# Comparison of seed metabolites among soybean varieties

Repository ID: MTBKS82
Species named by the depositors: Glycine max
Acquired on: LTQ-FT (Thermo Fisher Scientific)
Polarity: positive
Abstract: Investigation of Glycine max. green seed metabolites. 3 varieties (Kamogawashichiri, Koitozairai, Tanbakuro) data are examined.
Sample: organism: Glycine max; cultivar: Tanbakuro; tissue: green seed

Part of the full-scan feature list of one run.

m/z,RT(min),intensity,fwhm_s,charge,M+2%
338.350,44.26,1.6e3,46,-,-
810.393,44.26,1.0e3,41,-,-
573.503,44.26,7.9e2,25,-,-
726.508,44.30,3.3e3,184,-,-
685.464,44.30,1.9e3,15,-,-
740.535,44.30,1.1e3,30,-,-
610.259,44.30,9.6e2,41,-,-
1133.835,44.30,9.0e2,18,-,-
236.185,44.35,2.0e3,44,-,-
1132.707,44.35,1.8e3,38,-,-
416.764,44.35,1.1e3,38,-,-
249.206,44.35,1.1e3,25,-,-
742.504,44.35,1.1e3,30,-,-
1102.837,44.35,1.0e3,25,-,-
687.496,44.39,4.3e3,317,-,-
1102.757,44.39,2.9e3,319,-,-
338.347,44.39,2.4e3,56,-,-
1119.639,44.39,1.6e3,112,-,-
338.334,44.39,1.5e3,56,-,-
377.032,44.39,9.4e2,52,-,-
551.342,44.39,8.9e2,31,-,-
378.038,44.43,3.8e3,62,-,-
1494.823,44.43,2.2e3,157,-,-
695.483,44.43,1.8e3,69,-,-
1132.791,44.43,1.3e3,62,-,-
810.441,44.43,1.2e3,83,-,-
835.568,44.43,9.8e2,25,-,-
416.731,44.43,8.7e2,39,-,-
833.497,44.47,4.7e3,110,1,-
339.345,44.47,3.0e3,61,-,-
729.507,44.47,2.0e3,104,-,-
859.512,44.47,1.8e3,20,-,-
626.280,44.47,1.5e3,20,-,-
736.477,44.47,1.4e3,15,-,-
417.256,44.47,1.1e3,133,-,-
1124.714,44.47,9.0e2,20,-,-
850.519,44.52,1.2e3,41,-,-
376.053,44.52,9.2e2,55,-,-
1101.497,44.56,1.5e3,20,-,-
702.473,44.56,9.3e2,62,-,-
685.514,44.56,8.9e2,28,-,-
550.839,44.56,8.3e2,15,-,-
380.038,44.60,1.9e3,334,-,-
835.552,44.60,1.1e3,13,-,-
1123.759,44.60,8.1e2,21,-,-
416.748,44.64,2.8e3,115,-,-
376.019,44.64,2.6e3,33,-,-
416.773,44.64,1.1e3,38,-,-
1120.784,44.64,9.8e2,29,-,-
381.036,44.69,2.1e3,41,-,-
1146.757,44.69,1.9e3,119,-,-
746.507,44.69,1.8e3,26,-,-
380.023,44.69,1.4e3,79,-,-
850.573,44.69,1.3e3,70,-,-
309.998,44.69,1.1e3,23,-,-
1119.555,44.69,1.1e3,58,-,-
833.381,44.69,1.1e3,62,-,-
1102.829,44.69,1.0e3,16,-,-
685.415,44.69,8.9e2,26,-,-
376.048,44.73,1.4e3,75,-,-
573.473,44.73,1.1e3,21,-,-
833.403,44.73,1.1e3,49,-,-
304.640,44.73,9.7e2,42,-,-
607.265,44.77,2.0e3,23,-,-
1145.804,44.77,2.0e3,115,-,-
833.613,44.77,1.2e3,92,-,-
376.019,44.82,2.2e3,19,-,-
778.496,44.82,1.5e3,53,-,-
674.439,44.82,1.4e3,26,-,-
850.446,44.82,9.2e2,39,-,-
189.015,44.82,8.6e2,21,-,-
1120.756,44.86,1.9e3,24,-,-
727.479,44.86,1.3e3,29,-,-
1132.560,44.86,1.3e3,23,-,-
810.460,44.86,1.1e3,54,-,-
378.051,44.86,9.9e2,43,-,-
1124.744,44.86,9.8e2,26,-,-
1133.836,44.86,7.7e2,93,-,-
1139.616,44.91,1.6e3,34,-,-
727.511,44.91,1.5e3,147,-,-
573.497,44.91,1.3e3,51,-,-
778.565,44.91,1.1e3,135,-,-
1103.756,44.91,1.1e3,19,-,-
609.242,44.95,9.5e2,99,-,-
687.460,44.95,8.5e2,21,-,-
1103.795,45.00,1.2e3,21,-,-
304.640,45.00,1.2e3,29,-,-
568.428,45.04,1.9e3,32,-,-
850.496,45.04,1.9e3,32,-,-
686.519,45.04,1.9e3,24,-,-
745.503,45.08,2.8e3,183,-,-
376.019,45.08,2.3e3,19,-,-
725.437,45.08,1.3e3,56,-,-
810.941,45.08,1.0e3,19,-,-
852.550,45.08,9.4e2,21,-,-
249.206,45.08,9.1e2,40,-,-
469.354,45.08,8.2e2,27,-,-
550.801,45.13,1.1e3,16,-,-
573.466,45.13,1.0e3,55,-,-
707.464,45.17,1.1e3,32,-,-
378.015,45.26,2.5e3,11,-,-
1133.795,45.26,9.7e2,35,-,-
695.399,45.26,9.2e2,48,-,-
1119.868,45.26,9.1e2,35,-,-
859.432,45.26,8.1e2,16,-,-
540.612,45.31,2.4e3,80,-,-
551.425,45.31,1.3e3,21,-,-
810.371,45.31,1.2e3,118,2,-
607.266,45.31,1.1e3,16,-,-
727.492,45.35,2.6e3,108,1,-
695.449,45.35,1.4e3,85,-,-
188.018,45.35,1.1e3,37,-,-
379.039,45.40,4.1e3,67,-,-
811.920,45.40,1.7e3,61,-,-
685.417,45.40,1.1e3,75,-,-
236.179,45.40,1.1e3,48,-,-
698.496,45.40,9.0e2,21,-,-
716.484,45.40,7.7e2,24,-,-
1132.793,45.44,1.2e3,35,-,-
236.184,45.48,2.1e3,40,-,-
1132.833,45.48,1.1e3,29,-,-
1139.565,45.48,1.0e3,37,-,-
1118.777,45.53,3.3e3,94,-,-
378.015,45.53,2.8e3,13,-,-
834.501,45.53,1.8e3,35,-,-
703.491,45.53,9.8e2,92,-,-
609.229,45.53,9.3e2,21,-,-
836.523,45.53,8.4e2,16,-,-
1118.869,45.53,8.3e2,53,-,-
376.019,45.57,2.6e3,29,-,-
745.522,45.57,9.0e2,29,-,-
1102.648,45.62,1.8e3,72,-,-
1119.600,45.62,9.6e2,27,-,-
378.030,45.66,1.8e3,59,-,-
700.463,45.66,1.3e3,35,-,-
304.640,45.66,9.5e2,85,-,-
687.461,45.66,8.3e2,37,-,-
779.542,45.71,3.4e3,137,-,-
1132.707,45.71,1.6e3,24,-,-
1147.760,45.71,1.3e3,67,-,-
685.513,45.71,1.0e3,69,-,-
1119.870,45.71,8.2e2,16,-,-
541.281,45.75,2.2e3,40,-,-
686.449,45.75,1.6e3,24,-,-
835.538,45.75,1.3e3,32,-,-
559.342,45.75,1.3e3,72,-,-
685.498,45.75,1.0e3,24,-,-
860.588,45.75,9.5e2,32,-,-
376.049,45.75,9.5e2,27,-,-
376.053,45.75,8.4e2,51,-,-
378.015,45.80,2.3e3,19,-,-
376.047,45.80,1.5e3,29,-,-
685.465,45.80,1.1e3,21,-,-
862.327,45.84,2.6e3,16,-,-
487.298,45.84,2.1e3,16,-,-
704.523,45.84,1.5e3,102,-,-
1132.613,45.84,7.9e2,13,-,-
584.418,45.88,3.5e3,69,-,-
1123.710,45.88,2.4e3,48,-,-
712.490,45.88,2.2e3,64,-,-
573.495,45.88,1.7e3,35,-,-
860.488,45.88,1.1e3,32,-,-
583.391,45.88,1.0e3,56,-,-
583.369,45.88,9.6e2,37,-,-
695.415,45.88,8.6e2,24,-,-
469.354,45.93,1.3e3,21,-,-
1103.789,45.93,9.6e2,56,-,-
1124.552,45.93,9.1e2,37,-,-
376.019,45.97,2.8e3,19,-,-
739.510,45.97,1.5e3,45,-,-
686.449,45.97,1.4e3,37,-,-
188.017,45.97,1.1e3,107,-,-
1140.617,45.97,8.6e2,21,-,-
697.464,46.02,1.2e3,40,-,-
702.525,46.02,8.5e2,19,-,-
378.015,46.06,2.6e3,16,-,-
380.022,46.06,1.7e3,75,-,-
1133.795,46.06,1.2e3,19,-,-
1139.744,46.06,9.1e2,16,-,-
1124.712,46.11,2.2e3,59,-,-
1102.835,46.11,1.4e3,81,-,-
380.042,46.11,1.4e3,102,-,-
696.434,46.11,1.2e3,19,-,-
117.589,46.11,1.0e3,69,-,-
702.474,46.11,1.0e3,27,-,-
810.441,46.11,9.9e2,27,2,-
376.010,46.11,9.4e2,37,-,-
698.519,46.11,8.6e2,35,-,-
1123.776,46.15,1.3e3,24,1,-
609.228,46.15,1.2e3,102,-,-
189.015,46.15,9.5e2,21,-,-
833.590,46.15,9.3e2,16,-,-
695.484,46.19,1.6e3,94,-,-
188.018,46.19,1.1e3,21,-,-
1139.704,46.19,1.1e3,38,-,-
1123.737,46.19,1.0e3,37,-,-
391.286,46.19,9.8e2,11,-,-
1123.509,46.19,9.0e2,37,-,-
378.038,46.24,3.7e3,56,-,-
376.018,46.24,2.6e3,11,-,-
609.295,46.24,2.2e3,43,-,-
796.549,46.24,1.3e3,24,-,-
698.504,46.24,1.1e3,13,-,-
1119.859,46.24,9.5e2,21,-,-
377.032,46.24,8.5e2,51,-,-
559.844,46.24,8.1e2,24,-,-
377.041,46.28,2.2e3,24,-,-
1121.733,46.28,1.8e3,151,-,-
1120.694,46.28,1.4e3,46,-,-
736.492,46.28,1.2e3,16,-,-
1123.553,46.33,1.2e3,86,-,-
249.206,46.33,8.9e2,21,-,-
117.589,46.33,8.6e2,32,-,-
551.341,46.33,8.5e2,94,-,-
1101.643,46.37,2.7e3,29,-,-
378.015,46.37,2.3e3,21,-,-
551.352,46.37,2.2e3,24,-,-
695.499,46.37,1.2e3,142,-,-
1103.580,46.37,1.0e3,27,-,-
1118.575,46.37,8.3e2,21,-,-
859.435,46.42,9.8e2,73,-,-
748.514,46.46,1.3e3,29,-,-
715.511,46.50,1.4e3,86,-,-
698.451,46.50,1.0e3,104,-,-
1101.910,46.50,9.1e2,19,-,-
540.613,46.55,2.7e3,16,-,-
685.465,46.55,9.0e2,35,-,-
685.513,46.55,8.4e2,21,-,-
1102.617,46.59,2.9e3,495,-,-
1141.660,46.59,2.6e3,57,-,-
711.480,46.59,1.3e3,49,-,-
378.050,46.59,1.1e3,59,-,-
1123.592,46.59,9.6e2,75,-,-
541.282,46.64,1.4e3,32,-,-
702.529,46.64,7.7e2,33,-,-
1101.532,46.68,3.0e3,500,-,-
727.481,46.68,1.6e3,17,-,-
609.266,46.68,1.5e3,104,-,-
1132.613,46.68,9.1e2,33,-,-
1120.792,46.68,8.1e2,30,-,-
376.012,46.68,7.7e2,25,-,-
710.485,46.74,1.6e3,35,-,-
712.501,46.74,1.4e3,73,-,-
304.641,46.74,1.1e3,65,-,-
540.947,46.78,2.7e3,27,-,-
739.510,46.78,1.2e3,43,-,-
688.500,46.78,1.2e3,80,-,-
703.491,46.78,1.1e3,27,-,-
309.998,46.78,1.1e3,54,-,-
709.446,46.78,9.5e2,17,-,-
860.587,46.78,9.1e2,90,-,-
377.043,46.83,2.1e3,25,-,-
376.048,46.83,1.8e3,78,-,-
1119.820,46.83,1.7e3,40,-,-
550.829,46.83,1.6e3,249,-,-
378.016,46.87,2.7e3,43,-,-
1103.537,46.87,1.4e3,41,-,-
708.470,46.87,1.3e3,11,-,-
1133.831,46.87,1.0e3,35,-,-
1119.692,46.92,3.5e3,35,-,-
1104.707,46.92,2.6e3,354,-,-
1102.649,46.92,1.8e3,13,-,-
1140.616,46.92,1.3e3,22,-,-
810.441,46.92,1.1e3,27,2,-
699.487,46.92,1.1e3,46,-,-
686.451,46.92,9.7e2,51,-,-
1124.767,46.92,9.7e2,41,-,-
725.441,46.92,9.6e2,35,-,-
1101.577,46.96,3.1e3,472,1,-
1132.707,46.96,1.4e3,21,-,-
699.596,46.96,1.3e3,50,-,-
378.008,46.96,1.1e3,29,-,-
716.487,47.01,1.1e3,41,-,-
810.872,47.01,1.0e3,57,-,-
707.465,47.05,2.4e3,37,-,-
1123.739,47.05,1.0e3,27,-,-
756.518,47.09,1.8e3,32,-,-
877.563,47.09,1.5e3,77,-,-
702.472,47.09,1.2e3,86,-,-
1103.759,47.09,1.2e3,160,-,-
1119.556,47.09,1.0e3,21,-,-
1101.644,47.14,2.9e3,107,-,-
786.565,47.14,1.8e3,40,-,-
700.463,47.14,1.5e3,54,-,-
1120.757,47.14,1.4e3,13,-,-
725.454,47.14,9.7e2,19,-,-
378.038,47.18,3.2e3,29,-,-
859.584,47.18,1.8e3,85,-,-
382.029,47.18,1.4e3,67,-,-
685.433,47.18,1.0e3,32,-,-
860.509,47.18,8.7e2,75,-,-
729.525,47.23,1.3e3,62,-,-
741.508,47.23,1.3e3,19,-,-
741.472,47.23,8.9e2,16,-,-
1103.582,47.23,8.6e2,24,-,-
599.409,47.27,3.8e3,32,1,-
859.485,47.27,2.2e3,69,-,-
603.366,47.27,1.4e3,27,-,-
685.417,47.27,1.0e3,29,-,-
188.017,47.32,1.1e3,70,-,-
620.393,47.32,1.0e3,24,-,-
378.051,47.32,9.0e2,51,-,-
861.540,47.36,3.4e3,72,-,-
699.460,47.36,3.2e3,85,-,-
859.560,47.36,2.2e3,95,1,-
1146.755,47.36,1.8e3,32,-,-
304.640,47.36,1.4e3,26,-,-
1119.640,47.36,1.4e3,136,-,-
1103.620,47.36,1.2e3,89,-,-
189.015,47.36,1.1e3,29,-,-
249.206,47.36,8.4e2,24,-,-
599.385,47.36,7.8e2,13,-,-
876.560,47.41,3.3e3,66,-,-
729.507,47.41,2.9e3,108,-,-
551.340,47.41,8.7e2,21,-,-
1101.613,47.45,4.0e3,617,-,-
859.512,47.45,2.3e3,79,1,-
697.500,47.45,2.1e3,217,-,-
391.262,47.45,1.1e3,18,-,-
236.181,47.45,1.0e3,31,-,-
698.519,47.45,8.8e2,39,-,-
378.030,47.54,2.2e3,48,-,-
391.269,47.54,1.4e3,18,-,-
1118.859,47.54,1.3e3,110,-,-
708.468,47.54,1.2e3,29,-,-
1119.815,47.54,1.2e3,83,-,-
550.839,47.54,1.1e3,75,-,-
117.589,47.54,1.0e3,44,-,-
711.515,47.54,8.8e2,21,-,-
1140.616,47.54,8.6e2,23,-,-
235.177,47.58,2.9e3,141,-,-
741.489,47.58,1.9e3,83,1,-
1103.794,47.58,1.3e3,31,-,-
697.460,47.58,1.0e3,34,-,-
370.258,47.58,1.0e3,54,-,-
859.461,47.58,1.0e3,63,-,-
379.030,47.58,1.0e3,168,-,-
1124.590,47.58,9.8e2,13,-,-
378.045,47.58,9.5e2,13,-,-
236.179,47.58,8.4e2,29,-,-
391.274,47.62,3.8e3,36,1,-
376.028,47.62,3.8e3,2002,-,-
697.448,47.62,2.3e3,209,-,-
860.486,47.62,1.2e3,108,-,-
195.639,47.62,1.0e3,21,-,-
1120.696,47.62,9.7e2,21,-,-
687.495,47.67,3.3e3,18,-,-
740.448,47.67,2.0e3,115,-,-
235.186,47.67,9.6e2,46,-,-
1102.869,47.67,7.9e2,25,-,-
391.296,47.71,2.3e3,31,-,-
391.263,47.71,2.0e3,25,1,-
391.269,47.71,1.8e3,28,-,-
740.567,47.71,1.7e3,23,-,-
392.277,47.71,1.3e3,57,-,-
195.640,47.71,1.3e3,36,-,-
391.302,47.71,1.1e3,39,-,-
695.432,47.71,8.6e2,20,-,-
392.288,47.75,4.9e3,39,-,-
625.458,47.75,1.4e3,41,-,-
609.268,47.75,1.4e3,28,-,-
195.641,47.75,1.0e3,26,-,-
377.036,47.75,8.7e2,18,-,-
745.516,47.75,7.9e2,44,-,-
379.033,47.75,7.9e2,20,-,-
391.291,47.79,3.1e3,41,1,-
540.947,47.79,2.5e3,18,-,-
703.491,47.79,1.7e3,41,-,-
573.495,47.79,1.3e3,26,-,-
392.291,47.79,1.3e3,36,-,-
189.015,47.79,1.2e3,41,-,-
188.017,47.79,1.1e3,99,-,-
376.054,47.79,9.9e2,142,-,-
702.527,47.79,8.0e2,13,-,-
378.016,47.84,2.8e3,39,-,-
1123.757,47.84,1.5e3,26,-,-
810.371,47.84,1.2e3,36,-,-
574.498,47.84,9.6e2,28,-,-
999.560,47.84,9.5e2,28,-,-
1119.554,47.84,9.1e2,21,-,-
711.496,47.88,5.2e3,238,-,-
376.019,47.88,2.6e3,84,-,-
466.293,47.88,1.6e3,60,-,-
382.029,47.88,1.6e3,33,-,-
685.418,47.88,1.3e3,62,-,-
742.529,47.92,3.3e3,107,-,-
740.561,47.92,2.3e3,139,1,-
715.511,47.92,1.8e3,31,-,-
685.466,47.92,1.4e3,144,-,-
728.493,47.92,1.1e3,90,-,-
686.502,47.92,9.4e2,47,-,-
376.048,47.96,1.5e3,102,-,-
697.462,47.96,1.1e3,26,-,-
833.448,47.96,1.1e3,99,-,-
304.641,47.96,1.0e3,18,-,-
1101.753,48.01,3.9e3,855,-,-
1124.651,48.01,1.6e3,15,-,-
1101.875,48.01,1.2e3,73,-,-
741.451,48.01,1.0e3,78,-,-
685.499,48.05,1.4e3,78,-,-
